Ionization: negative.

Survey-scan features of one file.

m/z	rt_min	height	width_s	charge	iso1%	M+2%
243.200	10.65	5.1e0	12	-	-	-
158.941	10.66	4.7e0	9	-	-	-
188.884	10.70	6.1e0	8	-	-	-
161.896	10.73	2.1e1	15	-	-	-
100.931	10.73	1.5e1	12	-	-	-
137.005	10.73	8.1e0	14	-	-	-
320.764	10.73	7.1e0	6	-	-	-
496.724	10.73	5.1e0	13	-	-	-
112.986	10.75	1.0e1	11	-	-	-
102.932	10.75	8.1e0	8	-	-	-
154.948	10.75	6.1e0	12	-	-	-
145.896	10.80	1.5e1	15	-	-	-
262.820	10.82	1.1e1	10	-	-	-
134.893	10.82	1.0e1	10	-	-	-
240.864	10.82	8.1e0	12	-	-	-
302.787	10.82	7.1e0	9	-	-	-
306.788	10.83	7.1e0	12	-	-	-
156.896	10.85	2.4e1	9	-	-	-
140.900	10.85	1.1e1	14	-	-	-
667.274	10.85	1.0e1	9	-	-	-
137.010	10.88	9.1e0	8	-	-	-
104.928	10.88	7.1e0	9	-	-	-
112.984	10.90	7.1e0	8	-	-	-
117.928	10.95	1.8e1	42	-	-	-
112.984	10.95	7.1e0	8	-	-	-
176.860	10.97	1.4e1	8	-	-	-
146.903	11.00	2.2e1	7	-	-	-
143.900	11.00	1.2e1	15	-	-	-
250.941	11.00	5.1e0	6	-	-	-
244.859	11.00	4.1e0	10	-	-	-
178.891	11.05	4.1e0	9	-	-	-
118.925	11.10	9.1e0	10	-	-	-
154.951	11.10	5.1e0	4	-	-	-
144.895	11.12	1.9e1	10	-	-	-
103.922	11.12	6.1e0	16	-	-	-
146.898	11.14	2.3e1	13	-	-	-
164.892	11.14	2.1e1	13	-	-	-
184.896	11.16	5.1e0	7	-	-	-
245.813	11.16	4.1e0	7	-	-	-
401.799	11.17	4.2e0	7	-	-	-
290.799	11.17	3.0e0	7	-	-	-
174.866	11.19	1.7e1	31	-	-	-
158.897	11.19	1.4e1	6	-	-	-
145.901	11.19	1.1e1	13	-	-	-
199.848	11.19	7.1e0	8	-	-	-
113.926	11.19	6.1e0	11	-	-	-
200.896	11.21	2.5e1	8	-	-	-
143.897	11.21	1.3e1	10	-	-	-
134.895	11.21	1.2e1	35	-	-	-
137.012	11.24	1.5e1	20	-	-	-
148.906	11.24	8.1e0	6	-	-	-
242.861	11.24	6.1e0	5	-	-	-
156.898	11.27	2.2e1	36	-	-	-
148.906	11.29	8.1e0	6	-	-	-
143.902	11.31	1.4e1	7	-	-	-
140.901	11.31	8.1e0	13	-	-	-
250.942	11.31	7.1e0	9	-	-	-
125.927	11.31	4.1e0	12	-	-	-
485.292	11.33	1.2e1	26	-	-	-
142.899	11.33	1.1e1	7	-	-	-
277.145	11.33	8.7e0	4	-	-	-
187.886	11.33	6.5e0	10	-	-	-
264.812	11.33	6.1e0	10	-	-	-
265.143	11.34	1.3e1	12	-	-	-
135.893	11.38	5.1e0	8	-	-	-
265.143	11.43	1.3e1	12	-	-	-
112.983	11.43	9.1e0	8	-	-	-
161.894	11.44	2.1e1	38	-	-	-
159.896	11.44	2.0e1	6	-	-	-
160.891	11.46	2.4e1	7	-	-	-
146.897	11.48	1.6e1	8	-	-	-
118.931	11.48	1.1e1	18	-	-	-
142.895	11.50	1.2e1	21	-	-	-
186.933	11.50	4.1e0	8	-	-	-
178.844	11.51	1.1e1	8	-	-	-
114.932	11.51	5.1e0	9	-	-	-
199.853	11.51	5.1e0	7	-	-	-
104.930	11.55	8.1e0	8	-	-	-
163.890	11.55	4.1e0	9	-	-	-
332.817	11.55	3.1e0	9	-	-	-
144.925	11.56	6.3e0	7	-	-	-
174.862	11.58	1.1e1	6	-	-	-
114.938	11.58	6.1e0	7	-	-	-
138.891	11.60	4.3e0	11	-	-	-
144.888	11.61	1.5e1	8	-	-	-
148.901	11.63	1.1e1	12	-	-	-
125.929	11.65	6.7e0	10	-	-	-
270.865	11.70	8.1e0	9	-	-	-
145.898	11.72	1.1e1	11	-	-	-
154.942	11.73	8.1e0	6	-	-	-
344.868	11.77	7.1e0	9	-	-	-
114.934	11.78	5.1e0	12	-	-	-
117.929	11.80	1.8e1	16	-	-	-
158.895	11.80	1.5e1	21	-	-	-
176.863	11.80	1.0e1	8	-	-	-
146.940	11.82	7.1e0	8	-	-	-
529.727	11.82	4.1e0	7	-	-	-
167.976	11.84	4.1e0	8	-	-	-
485.284	11.85	1.5e1	12	-	-	-
161.891	11.87	1.9e1	10	-	-	-
240.870	11.87	7.1e0	6	-	-	-
127.926	11.87	3.0e0	11	-	-	-
118.924	11.89	1.3e1	11	-	-	-
102.955	11.89	1.1e1	9	-	-	-
802.560	11.89	7.1e0	12	-	-	-
140.899	11.92	1.5e1	15	-	-	-
176.860	11.92	1.3e1	6	-	-	-
112.986	11.92	1.3e1	18	-	-	-
178.847	11.94	1.6e1	16	-	-	-
117.927	11.94	1.2e1	7	-	-	-
146.895	11.97	1.5e1	8	-	-	-
346.860	11.99	4.1e0	10	-	-	-
142.887	12.02	1.7e1	9	-	-	-
259.823	12.04	7.1e0	22	-	-	-
311.175	12.04	5.1e0	9	-	-	-
668.628	12.04	3.0e0	8	-	-	-
178.844	12.06	1.3e1	14	-	-	-
243.859	12.06	4.1e0	8	-	-	-
262.817	12.07	8.1e0	8	-	-	-
114.933	12.09	6.1e0	6	-	-	-
101.934	12.09	6.1e0	11	-	-	-
159.895	12.11	2.3e1	17	-	-	-
540.337	12.11	1.8e1	4	-	-	-
137.010	12.11	1.0e1	19	-	-	-
146.898	12.12	1.9e1	12	-	-	-
146.944	12.19	6.1e0	7	-	-	-
190.934	12.19	4.1e0	9	-	-	-
169.876	12.23	8.1e0	12	-	-	-
485.290	12.24	1.8e1	9	-	-	-
140.900	12.24	1.1e1	10	-	-	-
802.545	12.26	1.0e1	10	-	-	-
134.890	12.26	8.1e0	8	-	-	-
803.571	12.26	6.1e0	12	-	-	-
101.969	12.28	7.4e0	17	-	-	-
144.892	12.29	1.9e1	15	-	-	-
176.859	12.29	1.5e1	13	-	-	-
146.895	12.35	1.5e1	13	-	-	-
311.171	12.35	7.1e0	14	-	-	-
161.891	12.36	1.6e1	26	-	-	-
260.813	12.36	8.1e0	10	-	-	-
401.812	12.36	5.5e0	6	-	-	-
145.901	12.36	5.1e0	6	-	-	-
167.878	12.36	4.1e0	8	-	-	-
146.902	12.38	2.0e1	14	-	-	-
156.899	12.38	1.6e1	12	-	-	-
137.010	12.40	1.4e1	9	-	-	-
134.895	12.40	9.1e0	12	-	-	-
143.901	12.41	1.1e1	13	-	-	-
123.905	12.43	4.1e0	8	-	-	-
140.900	12.45	8.2e0	18	-	-	-
159.894	12.46	2.4e1	23	-	-	-
486.292	12.46	2.0e1	9	-	-	-
270.866	12.46	6.1e0	10	-	-	-
320.744	12.46	5.1e0	7	-	-	-
117.932	12.48	1.4e1	5	-	-	-
174.866	12.48	1.2e1	9	-	-	-
176.845	12.48	9.2e0	9	-	-	-
122.972	12.52	2.1e1	10	-	-	-
101.932	12.52	7.3e0	11	-	-	-
446.234	12.55	1.1e1	9	-	-	-
487.316	12.58	6.1e0	9	-	-	-
112.986	12.60	1.4e1	10	-	-	-
169.877	12.63	8.7e0	10	-	-	-
104.930	12.63	6.1e0	8	-	-	-
802.560	12.65	1.7e1	20	-	-	-
134.896	12.65	1.2e1	14	-	-	-
174.865	12.65	1.2e1	11	-	-	-
156.894	12.67	1.8e1	11	-	-	-
161.895	12.69	1.8e1	18	-	-	-
117.927	12.69	1.3e1	6	-	-	-
142.892	12.69	1.2e1	9	-	-	-
148.900	12.69	8.1e0	6	-	-	-
101.939	12.69	6.8e0	18	-	-	-
318.775	12.70	6.1e0	5	-	-	-
168.987	12.70	4.1e0	11	-	-	-
182.989	12.72	4.1e0	10	-	-	-
361.760	12.72	3.0e0	8	-	-	-
112.984	12.74	1.0e1	7	-	-	-
176.851	12.75	1.4e1	23	-	-	-
137.010	12.75	1.0e1	27	-	-	-
309.170	12.75	9.1e0	8	-	-	-
167.975	12.77	7.1e0	16	-	-	-
168.987	12.77	4.1e0	11	-	-	-
144.891	12.79	2.3e1	10	-	-	-
202.900	12.80	9.1e0	10	-	-	-
143.900	12.82	1.3e1	18	-	-	-
156.895	12.84	1.9e1	17	-	-	-
164.894	12.86	1.6e1	15	-	-	-
309.183	12.86	8.4e0	9	-	-	-
101.969	12.86	8.1e0	24	-	-	-
114.938	12.86	7.6e0	30	-	-	-
159.893	12.87	2.2e1	16	-	-	-
311.166	12.87	1.8e1	12	-	-	-
158.892	12.87	1.8e1	16	-	-	-
169.877	12.87	9.1e0	9	-	-	-
160.896	12.89	1.9e1	7	-	-	-
102.938	12.89	1.3e1	4	-	-	-
114.933	12.89	6.1e0	10	-	-	-
123.900	12.91	4.1e0	13	-	-	-
104.926	12.92	3.0e0	7	-	-	-
134.898	12.94	1.3e1	12	-	-	-
803.567	12.94	1.0e1	7	-	-	-
144.925	12.94	9.1e0	6	-	-	-
125.932	12.94	5.1e0	10	-	-	-
212.852	12.97	3.0e0	9	-	-	-
164.897	12.99	1.7e1	6	-	-	-
161.899	12.99	1.3e1	11	-	-	-
159.895	13.01	2.0e1	16	-	-	-
112.987	13.01	1.7e1	14	-	-	-
117.928	13.01	1.5e1	11	-	-	-
804.553	13.01	7.1e0	10	-	-	-
201.895	13.03	8.1e0	7	-	-	-
429.800	13.03	6.1e0	8	-	-	-
311.171	13.04	2.4e1	16	-	-	-
143.901	13.06	9.1e0	15	-	-	-
637.164	13.08	1.1e1	3	-	-	-
101.972	13.08	7.1e0	8	-	-	-
101.933	13.08	6.1e0	10	-	-	-
184.894	13.08	6.1e0	10	-	-	-
246.856	13.08	3.0e0	10	-	-	-
178.845	13.09	1.5e1	13	-	-	-
198.893	13.09	6.1e0	3	-	-	-
187.886	13.09	6.1e0	7	-	-	-
802.574	13.11	1.4e1	19	-	-	-
199.852	13.11	7.1e0	7	-	-	-
320.756	13.11	7.1e0	7	-	-	-
129.939	13.11	3.0e0	7	-	-	-
344.868	13.13	8.1e0	9	-	-	-
142.895	13.14	1.3e1	7	-	-	-
353.198	13.14	6.1e0	8	-	-	-
154.946	13.14	5.1e0	12	-	-	-
831.497	13.16	5.1e0	8	-	-	-
802.557	13.18	1.7e1	11	-	-	-
176.857	13.18	1.1e1	10	-	-	-
113.930	13.18	5.1e0	7	-	-	-
123.904	13.20	7.1e0	14	-	-	-
714.179	13.20	5.1e0	7	-	-	-
140.899	13.21	8.1e0	10	-	-	-
518.965	13.23	2.0e1	16	-	-	-
164.893	13.25	1.8e1	15	-	-	-
159.899	13.25	1.5e1	5	-	-	-
158.897	13.25	1.4e1	12	-	-	-
102.932	13.26	9.1e0	7	-	-	-
199.851	13.26	3.0e0	6	-	-	-
202.897	13.28	8.6e0	8	-	-	-
142.944	13.30	4.1e0	8	-	-	-
240.861	13.31	5.1e0	7	-	-	-
218.832	13.31	4.9e0	6	-	-	-
160.894	13.33	2.2e1	29	-	-	-
158.889	13.33	1.1e1	13	-	-	-
143.898	13.33	1.0e1	8	-	-	-
142.891	13.33	9.1e0	6	-	-	-
174.864	13.35	1.3e1	21	-	-	-
190.931	13.38	4.1e0	7	-	-	-
299.272	13.42	6.1e0	10	-	-	-
1080.378	13.42	3.0e0	10	-	-	-
117.931	13.43	1.6e1	28	-	-	-
118.926	13.43	8.1e0	14	-	-	-
344.867	13.43	7.1e0	8	-	-	-
244.856	13.43	3.0e0	6	-	-	-
178.848	13.45	1.0e1	6	-	-	-
114.936	13.45	9.1e0	9	-	-	-
184.895	13.45	5.7e0	8	-	-	-
112.987	13.47	1.8e1	9	-	-	-
167.876	13.47	8.1e0	13	-	-	-
381.238	13.47	6.1e0	8	-	-	-
101.936	13.47	5.1e0	7	-	-	-
309.179	13.52	2.2e1	21	-	-	-
154.949	13.52	5.1e0	13	-	-	-
180.857	13.55	6.1e0	6	-	-	-
112.984	13.57	1.0e1	6	-	-	-
201.893	13.57	9.2e0	5	-	-	-
804.583	13.57	7.1e0	11	-	-	-
164.896	13.60	1.7e1	26	-	-	-
104.929	13.60	4.1e0	11	-	-	-
161.895	13.64	1.8e1	20	-	-	-
262.817	13.64	5.5e0	10	-	-	-
123.904	13.65	3.0e0	5	-	-	-
146.893	13.67	1.3e1	11	-	-	-
669.271	13.69	8.1e0	9	-	-	-
201.897	13.69	7.3e0	6	-	-	-
238.876	13.69	5.2e0	6	-	-	-
134.894	13.71	1.7e1	5	-	-	-
156.892	13.71	1.1e1	10	-	-	-
653.276	13.71	1.0e1	10	-	-	-
102.938	13.71	9.9e0	7	-	-	-
137.006	13.71	5.1e0	6	-	-	-
190.896	13.71	4.1e0	10	-	-	-
198.897	13.72	1.0e1	13	-	-	-
125.930	13.74	1.1e1	17	-	-	-
654.277	13.74	7.1e0	9	-	-	-
154.951	13.74	5.1e0	10	-	-	-
158.895	13.76	2.0e1	9	-	-	-
114.933	13.76	1.0e1	11	-	-	-
381.235	13.77	8.1e0	12	-	-	-
144.921	13.81	1.0e1	11	-	-	-
340.857	13.81	6.8e0	8	-	-	-
202.892	13.84	8.1e0	14	-	-	-
161.889	13.86	1.6e1	10	-	-	-
653.264	13.86	9.1e0	6	-	-	-
101.932	13.86	7.1e0	4	-	-	-
102.964	13.86	6.5e0	6	-	-	-
123.905	13.88	8.1e0	6	-	-	-
159.892	13.89	2.0e1	8	-	-	-
118.927	13.91	1.5e1	15	-	-	-
240.866	13.93	9.1e0	8	-	-	-
114.937	13.93	8.1e0	8	-	-	-
201.896	13.94	9.1e0	8	-	-	-
637.139	13.94	5.1e0	5	-	-	-
122.970	13.96	2.1e1	17	-	-	-
144.895	13.96	1.8e1	10	-	-	-
146.897	13.96	1.1e1	8	-	-	-
154.946	13.96	5.1e0	11	-	-	-
161.899	13.98	1.6e1	14	-	-	-
309.183	13.98	1.0e1	8	-	-	-
200.850	13.98	5.7e0	9	-	-	-
144.922	14.00	8.3e0	9	-	-	-
270.869	14.01	7.1e0	3	-	-	-
476.197	14.01	3.0e0	8	-	-	-
653.266	14.03	1.5e1	17	-	-	-
950.474	14.03	5.1e0	8	-	-	-
156.896	14.05	1.6e1	13	-	-	-
713.189	14.05	1.3e1	9	-	-	-
429.283	14.05	5.1e0	8	-	-	-
353.199	14.06	7.1e0	16	-	-	-
113.923	14.06	6.1e0	9	-	-	-
123.899	14.06	4.1e0	11	-	-	-
174.858	14.08	9.1e0	4	-	-	-
190.884	14.08	5.1e0	9	-	-	-
101.936	14.10	1.0e1	10	-	-	-
981.593	14.11	6.1e0	12	-	-	-
156.899	14.13	1.7e1	19	-	-	-
299.268	14.13	5.1e0	7	-	-	-
198.898	14.15	1.0e1	11	-	-	-
161.895	14.17	1.8e1	23	-	-	-
136.894	14.17	9.1e0	11	-	-	-
102.966	14.18	7.1e0	8	-	-	-
486.276	14.20	9.1e0	7	-	-	-
715.173	14.20	4.1e0	8	-	-	-
240.862	14.22	7.1e0	6	-	-	-
125.930	14.23	1.1e1	6	-	-	-
485.292	14.25	2.0e1	12	-	-	-
123.901	14.25	6.1e0	8	-	-	-
828.567	14.25	5.1e0	6	-	-	-
158.898	14.27	1.1e1	7	-	-	-
144.889	14.28	2.0e1	11	-	-	-
202.896	14.28	7.1e0	13	-	-	-
148.899	14.28	6.1e0	20	-	-	-
265.148	14.30	3.0e0	10	-	-	-
146.897	14.32	1.5e1	14	-	-	-
145.902	14.32	5.1e0	6	-	-	-
156.896	14.34	2.0e1	23	-	-	-
102.941	14.34	1.5e1	8	-	-	-
184.891	14.34	6.0e0	12	-	-	-
243.856	14.34	5.1e0	8	-	-	-
104.930	14.35	5.1e0	15	-	-	-
714.185	14.39	1.1e1	13	-	-	-
823.541	14.39	5.1e0	4	-	-	-
486.306	14.39	5.1e0	10	-	-	-
120.897	14.39	4.1e0	7	-	-	-
164.896	14.40	1.6e1	12	-	-	-
140.900	14.40	1.1e1	18	-	-	-
804.585	14.40	7.2e0	8	-	-	-
982.616	14.40	7.1e0	10	-	-	-
143.896	14.42	1.2e1	10	-	-	-
637.154	14.42	8.1e0	10	-	-	-
167.877	14.44	1.0e1	8	-	-	-
688.454	14.44	6.1e0	7	-	-	-
353.203	14.45	1.3e1	11	-	-	-
142.889	14.45	1.2e1	10	-	-	-
101.936	14.45	1.0e1	8	-	-	-
145.970	14.45	7.9e0	8	-	-	-
925.238	14.47	1.3e1	8	-	-	-
146.903	14.47	1.3e1	15	-	-	-
102.934	14.47	1.0e1	7	-	-	-
293.181	14.47	8.1e0	8	-	-	-
557.322	14.47	4.1e0	6	-	-	-
242.823	14.47	3.0e0	5	-	-	-
140.893	14.49	8.1e0	9	-	-	-
169.879	14.51	1.1e1	21	-	-	-
776.547	14.52	5.1e0	7	-	-	-
158.893	14.54	1.8e1	16	-	-	-
114.937	14.54	8.1e0	16	-	-	-
293.187	14.56	7.3e0	9	-	-	-
186.929	14.56	3.0e0	7	-	-	-
804.566	14.59	1.2e1	9	-	-	-
874.500	14.59	5.1e0	9	-	-	-
144.889	14.61	1.9e1	7	-	-	-
199.854	14.61	1.5e1	10	-	-	-
240.863	14.61	1.0e1	8	-	-	-
713.183	14.62	1.6e1	7	-	-	-
180.843	14.62	9.1e0	9	-	-	-
710.456	14.62	8.1e0	10	-	-	-
145.902	14.62	6.1e0	9	-	-	-
125.929	14.64	8.1e0	14	-	-	-
117.931	14.66	1.6e1	9	-	-	-
148.902	14.66	7.1e0	20	-	-	-
486.691	14.66	3.0e0	8	-	-	-
822.524	14.68	2.2e1	9	-	-	-
118.925	14.69	1.3e1	15	-	-	-
